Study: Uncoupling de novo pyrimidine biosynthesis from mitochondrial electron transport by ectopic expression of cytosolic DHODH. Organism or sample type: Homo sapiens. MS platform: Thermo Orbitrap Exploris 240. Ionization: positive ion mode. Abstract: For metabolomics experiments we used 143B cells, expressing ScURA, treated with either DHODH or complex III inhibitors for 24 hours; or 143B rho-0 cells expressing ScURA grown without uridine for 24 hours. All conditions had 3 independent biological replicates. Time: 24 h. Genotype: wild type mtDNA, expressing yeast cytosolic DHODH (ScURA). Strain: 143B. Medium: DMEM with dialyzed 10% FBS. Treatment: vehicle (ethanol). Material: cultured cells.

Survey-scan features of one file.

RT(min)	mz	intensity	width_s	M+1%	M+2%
5.51	72.082	2.4e5	6	-	-
5.51	72.082	6.7e4	14	-	-
5.53	203.139	3.7e5	16	-	-
5.53	194.048	2.9e5	50	-	-
5.53	244.129	2.2e5	57	-	-
5.53	214.634	1.0e5	11	-	-
5.53	313.067	7.2e4	15	-	-
5.54	172.116	2.6e5	177	-	-
5.54	373.138	8.8e4	17	-	-
5.56	193.118	1.2e5	12	-	-
5.56	171.033	7.8e4	14	-	-
5.57	356.218	7.0e5	17	21	-
5.57	150.058	6.9e5	10	-	-
5.57	126.133	2.2e5	8	-	-
5.57	126.133	1.6e5	8	-	-
5.57	170.100	1.0e5	17	-	-
5.57	411.285	1.0e5	18	-	-
5.57	365.106	1.0e5	54	-	-
5.57	168.065	7.8e4	72	-	-
5.57	167.163	7.0e4	12	-	-
5.59	185.165	4.0e5	25	17	-
5.59	119.083	2.6e5	15	-	-
5.59	257.074	2.5e5	12	-	-
5.59	162.050	2.0e5	18	-	-
5.59	128.141	1.9e5	15	-	-
5.59	130.086	1.5e5	21	-	-
5.59	220.133	1.0e5	140	-	-
5.59	226.926	9.0e4	28	-	-
5.61	172.133	1.6e5	30	-	-
5.61	159.113	1.1e5	16	-	-
5.61	732.554	6.9e4	14	73	-
5.62	194.118	3.6e5	144	-	-
5.62	199.180	1.7e5	41	-	-
5.62	212.089	1.4e5	21	-	-
5.62	127.134	1.2e5	13	-	-
5.62	575.130	1.0e5	17	34	-
5.62	73.078	8.3e4	9	-	-
5.62	500.297	8.1e4	24	-	-
5.62	273.048	7.7e4	11	-	-
5.64	378.133	1.3e5	16	-	-
5.65	125.130	6.3e5	14	-	-
5.65	79.125	1.6e5	14	-	-
5.65	147.076	8.9e4	56	-	-
5.65	260.197	8.7e4	19	-	-
5.65	307.185	6.9e4	27	-	-
5.67	364.268	3.1e5	15	24	-
5.67	62.098	8.7e4	11	-	-
5.68	86.060	3.2e5	201	-	-
5.68	194.102	1.8e5	19	-	-
5.68	203.103	1.5e5	55	-	-
5.68	227.086	9.0e4	10	-	-
5.70	288.203	2.6e5	19	21	-
5.71	195.123	5.2e5	9	-	-
5.71	126.138	4.0e5	5	-	-
5.71	118.090	2.1e5	19	-	-
5.71	126.140	1.4e5	8	-	-
5.71	176.092	9.7e4	18	-	-
5.71	218.114	9.7e4	44	-	-
5.71	240.095	8.4e4	42	-	-
5.73	144.982	1.0e5	66	-	-
5.76	220.118	1.1e5	6	-	-
5.78	212.090	1.2e5	11	-	-
5.78	163.053	7.0e4	17	-	-
5.81	116.062	8.8e4	14	-	-
5.81	126.895	6.7e4	34	-	-
5.82	195.088	1.3e5	5	-	-
5.82	116.087	1.2e5	6	-	-
5.82	174.160	6.6e4	16	-	-
5.85	101.071	3.4e5	5	-	-
5.85	112.087	2.1e5	4	-	-
5.85	282.120	1.6e5	13	-	-
5.85	115.087	9.6e4	6	-	-
5.87	195.123	4.8e5	6	-	-
5.87	166.072	3.1e5	20	-	-
5.87	169.017	6.8e4	16	-	-
5.88	116.079	1.4e5	5	-	-
5.88	116.088	1.2e5	4	-	-
5.88	154.026	1.0e5	11	-	-
5.88	451.049	7.0e4	12	-	-
5.90	116.067	4.8e5	10	-	-
5.90	116.075	3.2e5	15	-	-
5.90	116.053	1.7e5	8	-	-
5.90	253.116	1.4e5	11	-	-
5.90	116.077	1.3e5	18	-	-
5.92	116.068	9.1e5	17	-	-
5.92	116.076	3.2e5	13	-	-
5.92	116.065	2.6e5	7	-	-
5.92	231.134	1.9e5	13	-	-
5.92	498.281	9.0e4	12	-	-
5.92	188.054	7.7e4	16	-	-
5.92	335.985	7.5e4	22	-	-
5.92	258.011	7.0e4	10	-	-
5.92	158.165	6.8e4	36	-	-
5.93	160.034	3.3e5	14	-	-
5.93	309.148	3.0e5	11	14	-
5.93	337.983	9.3e4	19	-	-
5.93	355.206	8.2e4	13	-	-
5.95	117.068	5.3e5	14	8	-
5.95	138.053	3.2e5	13	-	-
5.95	146.165	2.3e5	62	-	-
5.95	297.080	7.5e4	15	-	-
5.95	778.517	7.2e4	11	52	-
5.96	195.123	5.1e5	8	-	-
5.98	103.087	1.2e6	4	-	-
5.98	354.202	2.9e5	18	-	-
5.98	101.071	2.4e5	6	-	-
5.98	407.099	1.0e5	10	-	-
5.99	423.183	1.3e5	7	-	-
5.99	157.097	7.8e4	23	-	-
6.01	130.159	3.9e5	25	-	-
6.01	277.199	2.4e5	131	-	-
6.02	113.107	1.2e5	21	-	-
6.02	294.033	1.0e5	15	-	-
6.02	116.054	8.1e4	20	-	-
6.02	211.105	7.0e4	9	-	-
6.04	292.036	2.1e5	18	-	-
6.04	354.036	1.1e5	30	-	-
6.04	124.897	8.8e4	31	-	-
6.05	80.948	1.6e5	23	-	-
6.05	349.994	9.4e4	11	-	-
6.05	164.092	7.5e4	33	-	-
6.07	136.076	5.2e5	4	-	-
6.07	100.039	1.2e5	32	-	-
6.09	212.099	5.5e5	6	-	-
6.09	194.048	2.4e5	18	-	-
6.10	189.123	3.9e5	14	12	-
6.12	179.040	6.5e5	8	-	-
6.12	142.948	9.7e4	26	-	-
6.13	248.124	1.3e5	19	-	-
6.15	195.123	5.1e5	12	-	-
6.15	308.091	2.7e5	31	-	-
6.15	212.090	2.4e5	8	-	-
6.15	213.092	1.1e5	30	-	-
6.16	220.935	1.2e5	27	-	-
6.18	147.044	7.8e5	6	-	-
6.18	122.081	6.5e5	4	-	-
6.21	126.136	1.1e6	8	-	-
6.21	575.130	2.9e5	12	27	16
6.21	212.088	2.7e5	20	-	-
6.21	240.142	2.2e5	29	-	-
6.21	193.134	9.5e4	23	-	-
6.21	111.092	9.1e4	10	-	-
6.21	346.004	8.4e4	20	-	-
6.21	244.118	7.9e4	27	-	-
6.22	378.133	3.9e5	9	13	-
6.22	91.054	1.2e5	17	-	-
6.24	150.058	3.0e5	7	-	-
6.24	166.086	2.3e5	6	-	-
6.24	220.118	1.7e5	4	-	-
6.24	130.050	1.5e5	14	-	-
6.24	217.107	9.3e4	112	-	-
6.24	252.144	8.9e4	9	-	-
6.24	165.049	7.8e4	10	-	-
6.24	188.035	7.6e4	10	-	-
6.24	186.076	7.6e4	18	-	-
6.26	181.038	4.7e5	10	-	-
6.26	79.230	1.8e5	9	-	-
6.26	215.094	1.5e5	32	-	-
6.26	242.019	9.0e4	16	-	-
6.26	437.133	7.9e4	19	-	-
6.26	597.112	7.7e4	11	-	-
6.27	118.086	1.1e6	10	-	-
6.27	226.045	1.0e6	17	10	-
6.27	162.112	7.6e5	13	12	-
6.27	204.063	4.8e5	15	11	-
6.27	342.139	1.6e5	14	-	-
6.27	204.086	1.6e5	23	-	-
6.27	198.953	1.5e5	38	-	-
6.27	363.155	1.2e5	11	-	-
6.27	120.066	8.6e4	32	-	-
6.29	119.049	6.6e5	15	9	-
6.29	213.095	2.6e5	35	-	-
6.29	275.135	1.4e5	22	-	-
6.30	79.008	2.0e5	10	-	-
6.30	95.049	9.8e4	18	-	-
6.30	107.049	9.8e4	18	-	-
6.30	199.108	8.4e4	18	-	-
6.30	182.115	7.1e4	13	-	-
6.32	85.028	1.6e5	13	-	-
6.32	206.081	8.8e4	18	-	-
6.32	167.059	8.6e4	15	-	-
6.32	214.102	8.5e4	25	-	-
6.32	226.928	8.3e4	12	-	-
6.33	182.085	1.2e6	8	5	41
6.33	212.099	6.2e5	10	-	-
6.33	182.086	5.4e5	15	12	88
6.33	182.076	5.0e5	19	-	-
6.33	148.043	4.5e5	13	-	-
6.33	182.087	4.0e5	7	16	-
6.33	457.112	3.6e5	11	27	-
6.33	214.099	3.4e5	33	14	-
6.33	183.078	2.7e5	18	-	-
6.33	203.052	2.6e5	12	-	-
6.33	212.103	2.1e5	9	-	-
6.33	182.089	2.1e5	9	-	-
6.33	429.101	1.9e5	15	-	-
6.33	479.094	1.4e5	6	-	-
6.33	165.059	1.1e5	18	-	-
6.33	212.106	1.1e5	18	-	-
6.33	720.020	9.2e4	63	-	-
6.33	364.117	7.8e4	8	-	-
6.33	121.065	7.4e4	15	-	-
6.33	808.146	6.9e4	6	-	-
6.35	145.050	1.5e5	10	-	-
6.35	223.108	1.3e5	14	-	-
6.35	284.004	1.2e5	22	-	-
6.35	127.039	1.1e5	11	-	-
6.37	180.087	3.7e5	12	-	-
6.37	194.045	1.1e5	15	-	-
6.37	198.097	1.1e5	14	-	-
6.38	79.230	3.0e5	8	-	-
6.38	79.008	2.6e5	5	-	-
6.38	220.118	2.4e5	3	-	-
6.38	786.165	1.2e5	9	-	-
6.38	361.139	1.1e5	12	-	-
6.38	202.144	7.8e4	14	-	-
6.38	168.069	7.7e4	40	-	-
6.38	304.300	7.5e4	7	-	-
6.38	185.128	6.7e4	35	-	-
6.40	79.452	2.8e5	12	-	-
6.40	146.118	2.1e5	16	-	-
6.43	78.786	1.5e5	11	-	-
6.43	199.169	8.0e4	128	-	-
6.44	195.123	5.4e5	17	-	-
6.44	212.090	2.1e5	7	-	-
6.46	224.059	1.3e5	22	-	-
6.46	237.196	1.1e5	43	-	-
6.47	198.089	8.5e4	7	-	-
6.49	136.076	9.9e5	6	-	-
6.52	274.092	9.4e4	10	-	-
6.58	78.786	2.3e5	9	-	-
6.58	212.090	1.1e5	10	-	-
6.58	132.066	1.1e5	10	-	-
6.60	79.674	2.4e5	17	-	-
6.61	249.108	1.3e5	7	-	-
6.61	240.144	1.0e5	13	-	-
6.61	60.081	7.3e4	7	-	-
6.63	176.971	2.4e5	17	-	-
6.63	247.129	1.8e5	8	-	-
6.65	235.092	1.1e5	9	-	-
6.66	275.135	2.9e5	9	15	-
6.68	149.027	6.7e4	8	-	-
6.69	183.086	9.8e4	8	-	-
6.71	84.081	8.0e5	10	6	-
6.71	85.089	3.0e5	9	-	-
6.71	212.090	1.2e5	9	-	-
6.72	79.674	2.8e5	7	-	-
6.72	88.112	8.3e4	19	-	-
6.72	344.091	6.7e4	9	-	-
6.74	78.786	2.7e5	9	-	-
6.74	443.058	2.1e5	20	-	-
6.74	875.072	2.0e5	25	-	-
6.74	876.071	1.9e5	21	-	-
6.74	313.546	1.8e5	28	-	-
6.74	240.144	1.2e5	12	-	-
6.74	126.129	1.0e5	7	-	-
6.74	173.021	1.0e5	7	-	-
6.75	195.123	6.9e5	19	-	-
6.75	555.056	6.9e5	21	-	-
6.75	452.045	9.5e4	25	-	-
6.75	105.090	9.4e4	7	-	-
6.75	711.108	9.1e4	10	-	-
6.75	390.055	7.6e4	17	-	-
6.75	712.568	6.8e4	13	-	-
6.77	503.051	2.6e5	28	-	-
6.77	656.070	1.9e5	33	-	-
6.77	234.041	1.5e5	29	-	-
6.77	397.045	1.1e5	25	-	-
6.77	610.056	9.4e4	23	-	-
6.77	284.047	8.1e4	23	-	-
6.79	182.081	7.7e5	8	-	-
6.79	605.063	5.4e5	29	-	-
6.79	713.026	1.1e5	33	-	-
6.79	611.055	9.7e4	18	-	-
6.79	279.119	8.9e4	6	-	-
6.79	819.073	8.6e4	14	-	-
6.80	417.555	4.6e5	22	-	-
6.80	395.048	3.3e5	28	-	-
6.80	212.098	2.7e5	9	-	-
6.80	366.549	2.3e5	13	-	-
6.80	230.047	2.2e5	34	-	-
6.80	877.069	1.3e5	11	-	-
6.80	821.071	9.1e4	16	-	-
6.80	711.029	9.1e4	29	-	-
6.80	711.039	8.8e4	30	-	-
6.80	715.023	8.6e4	29	-	-
6.80	715.563	8.1e4	15	-	-
6.80	419.052	7.1e4	10	-	-
6.80	606.561	7.0e4	16	-	-
6.82	553.059	1.1e6	23	-	-
6.82	418.554	7.7e5	22	-	-
6.82	393.051	7.2e5	25	-	-
6.82	232.044	2.9e5	32	-	-
6.82	337.051	2.7e5	26	-	-
6.82	723.053	2.4e5	28	-	-
6.82	310.550	2.1e5	19	-	-
6.82	422.548	1.4e5	14	-	-
6.82	178.041	1.0e5	22	-	-
6.82	505.048	1.0e5	15	-	-
6.82	385.129	9.6e4	10	-	-
6.82	470.558	9.4e4	23	-	-
6.82	236.150	6.8e4	16	-	-
6.83	289.041	7.5e5	31	-	-
6.83	499.057	7.5e5	27	8	-
6.83	607.060	6.1e5	21	54	50
6.83	420.551	4.4e5	22	-	-
6.83	365.550	3.2e5	19	-	-
6.83	312.547	3.0e5	24	-	-
6.83	364.552	2.4e5	21	-	-
6.83	603.066	2.3e5	22	-	-
6.83	416.557	1.8e5	17	-	-
6.83	871.078	1.8e5	12	-	-
6.83	664.058	1.7e5	25	-	-
6.83	473.554	1.5e5	14	-	-
6.83	551.560	1.2e5	9	-	-
6.83	158.154	1.1e5	19	-	-
6.83	286.044	1.0e5	17	-	-
6.83	314.544	9.8e4	12	-	-
6.83	713.099	9.7e4	14	-	-
6.83	870.080	8.6e4	10	-	-
6.83	368.546	8.1e4	19	-	-
6.83	78.564	7.1e4	27	-	-
6.83	823.067	6.9e4	25	-	-
6.85	551.062	8.4e5	23	-	-
6.85	79.008	6.2e5	32	-	-
6.85	419.552	5.9e5	21	-	-
6.85	344.041	5.7e5	27	-	-
6.85	658.067	3.6e5	30	-	-
6.85	79.674	3.5e5	11	-	-
6.85	662.061	3.0e5	29	-	-
6.85	474.552	1.6e5	14	51	-
6.85	552.559	1.3e5	19	-	-
6.85	394.049	1.3e5	12	-	-
6.85	715.105	1.0e5	13	-	-
6.85	88.064	9.8e4	28	-	-
6.85	180.038	9.4e4	29	-	-
6.85	162.086	9.2e4	8	-	-
6.85	555.555	7.1e4	15	-	-
6.86	554.057	1.1e6	23	-	-
6.86	721.055	9.7e5	32	8	-
6.86	79.230	7.7e5	31	-	-
6.86	79.452	5.8e5	31	-	-
6.86	497.060	4.8e5	25	-	-
6.86	450.048	4.2e5	26	-	-
6.86	660.064	3.8e5	26	-	-
6.86	311.549	3.2e5	21	-	-
6.86	78.786	3.0e5	10	-	-
6.86	389.057	2.9e5	32	-	-
6.86	160.089	2.4e5	8	-	-
6.86	873.075	2.2e5	19	-	-
6.86	183.035	1.9e5	28	-	-
6.86	495.063	1.9e5	27	-	-
6.86	549.065	1.6e5	18	-	-
6.86	291.038	1.3e5	28	-	-
6.86	79.896	1.3e5	29	-	-
6.86	553.557	1.3e5	16	-	-
6.86	367.547	1.2e5	21	-	-
6.86	554.556	1.1e5	20	-	-
6.86	343.042	8.3e4	24	-	-
6.86	666.055	6.9e4	27	-	-
6.86	309.552	6.8e4	13	-	-
6.88	445.055	7.8e5	21	-	-
6.88	339.048	5.8e5	22	-	-
6.88	550.063	5.2e5	23	-	-
6.88	501.054	5.1e5	28	-	-
6.88	442.060	4.4e5	33	-	-
6.88	556.054	3.8e5	24	46	25
6.88	604.065	2.8e5	21	-	-
6.88	341.045	2.8e5	25	-	-
6.88	421.549	2.6e5	21	-	-
6.88	472.555	2.0e5	14	-	-
6.88	392.052	1.7e5	19	-	-
6.88	714.565	9.6e4	16	-	-
6.88	715.100	9.2e4	17	-	-
6.88	346.038	8.2e4	25	-	-
6.88	878.067	7.2e4	17	-	-
6.88	654.073	7.0e4	19	-	-
6.88	817.076	7.0e4	24	-	-
6.88	141.067	7.0e4	14	-	-
6.89	391.054	7.1e5	28	-	-
6.89	606.062	4.9e5	21	-	-
6.89	874.074	2.8e5	21	-	-
6.89	872.077	1.9e5	21	-	-
6.89	471.557	1.6e5	15	-	-
6.89	363.553	1.5e5	21	-	-
6.89	288.041	7.7e4	28	-	-
6.91	271.227	2.7e5	57	22	-
6.91	196.067	9.1e4	27	-	-
6.91	715.032	7.4e4	23	-	-
6.93	176.971	3.5e5	18	-	-
6.93	188.103	8.8e4	12	-	-
6.94	195.123	7.0e5	37	-	-
6.94	322.107	1.6e5	7	-	-
6.94	299.258	1.4e5	42	-	-
6.96	198.097	2.3e5	5	-	-
6.96	133.061	2.3e5	8	-	-
6.96	178.123	1.6e5	15	-	-
6.96	282.118	1.4e5	13	-	-
6.96	220.093	1.1e5	7	-	-
6.96	220.935	9.7e4	14	-	-
